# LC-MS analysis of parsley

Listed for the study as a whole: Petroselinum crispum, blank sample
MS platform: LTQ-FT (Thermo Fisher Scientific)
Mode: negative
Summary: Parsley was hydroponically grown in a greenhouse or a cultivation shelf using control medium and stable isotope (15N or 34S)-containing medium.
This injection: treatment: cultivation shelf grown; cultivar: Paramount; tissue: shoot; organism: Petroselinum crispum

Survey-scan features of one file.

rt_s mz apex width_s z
1724 409.1356 2.2e4 14 -
1729 768.1648 7.1e4 18 1
1731 407.1560 3.9e4 11 -
1731 429.1615 2.2e4 16 1
1736 380.1563 4.0e4 14 -
1740 603.2147 1.2e5 14 1
1740 253.0929 1.2e5 85 -
1740 361.1142 9.4e4 14 1
1740 345.0829 3.3e4 16 1
1740 625.2355 3.2e4 14 1
1743 573.2044 4.7e4 14 1
1743 589.2354 4.3e4 14 1
1743 749.2735 2.3e4 12 1
1745 785.2734 8.0e4 14 1
1745 625.1395 6.0e4 16 1
1745 789.3048 5.6e4 16 1
1745 919.2365 2.6e4 14 1
1747 405.1404 9.4e4 35 1
1747 600.2149 9.2e4 16 1
1747 724.2314 3.8e4 14 1
1747 479.1413 3.3e4 16 1
1747 679.2132 3.2e4 14 1
1747 676.1961 2.8e4 14 1
1747 382.1007 2.8e4 14 -
1750 697.2935 3.8e4 12 1
1752 353.1455 5.0e4 16 1
1761 351.1295 7.3e4 21 1
1768 537.1825 5.8e4 14 1
1768 715.3027 3.9e4 19 1
1768 381.1765 2.1e4 16 1
1771 497.1876 5.2e4 19 1
1771 363.1660 4.9e4 16 1
1771 426.1616 4.6e4 16 1
1773 619.2454 2.2e4 14 1
1775 643.2816 3.7e4 16 1
1775 877.3557 2.1e4 9 1
1777 218.1031 2.3e4 38 -
1780 795.2927 3.4e4 14 1
1782 455.1769 2.9e4 18 1
1784 863.2460 1.1e5 11 1
1784 565.1410 5.5e4 15 1
1784 494.1151 3.4e4 15 -
1786 650.2297 1.0e5 18 1
1789 783.2558 2.5e4 40 1
1791 528.2298 2.6e4 13 1
1791 589.2348 2.6e4 13 1
1791 389.1453 2.2e4 15 1
1795 509.1874 9.1e4 13 1
1795 279.1085 5.1e4 33 1
1795 218.1035 2.9e4 22 1
1795 437.2140 2.8e4 11 1
1795 498.2193 2.2e4 15 1
1797 421.0445 3.2e4 22 1
1800 727.1929 1.0e5 22 1
1800 391.1609 4.5e4 37 1
1802 449.1664 2.9e4 14 1
1802 267.1086 2.5e4 133 -
1804 773.2173 1.0e5 11 1
1804 341.0910 9.3e4 16 1
1804 565.1409 5.1e4 16 1
1804 337.1503 3.2e4 26 1
1804 494.1151 2.9e4 16 1
1806 863.2458 1.2e5 13 1
1806 711.2351 5.9e4 18 -
1811 507.2083 5.5e4 15 1
1813 253.0929 7.0e4 33 -
1815 533.1509 5.6e4 15 1
1817 907.2726 3.1e4 13 1
1817 469.1926 3.0e4 13 1
1821 521.1512 3.4e4 15 1
1821 951.2981 3.3e4 13 1
1821 477.1613 2.6e4 13 1
1824 395.1921 9.6e4 15 1
1824 839.3186 5.0e4 11 1
1824 525.2189 2.5e4 15 -
1826 363.1658 2.1e4 13 -
1830 775.3240 8.3e4 11 1
1830 753.2493 3.3e4 11 1
1830 513.1824 2.5e4 14 1
1830 523.2034 2.4e4 50 1
1832 301.0564 7.4e4 9 -
1835 375.0932 5.0e4 18 1
1835 329.0879 2.6e4 18 -
1837 741.2461 1.2e5 13 1
1837 545.1726 7.8e4 33 -
1837 899.3035 6.6e4 11 1
1837 713.2147 4.0e4 13 1
1837 474.1465 2.9e4 33 -
1837 1235.4717 2.8e4 9 1
1837 757.3138 2.1e4 33 -
1839 893.2925 1.1e5 13 1
1839 457.1926 1.0e5 28 -
1839 725.2513 4.7e4 13 1
1839 843.3133 4.0e4 15 1
1843 527.1409 6.9e4 22 1
1848 413.1664 8.4e4 13 1
1848 253.0929 6.2e4 40 -
1850 707.2982 1.2e5 17 1
1850 779.3190 1.0e5 17 1
1852 449.2028 2.8e4 13 -
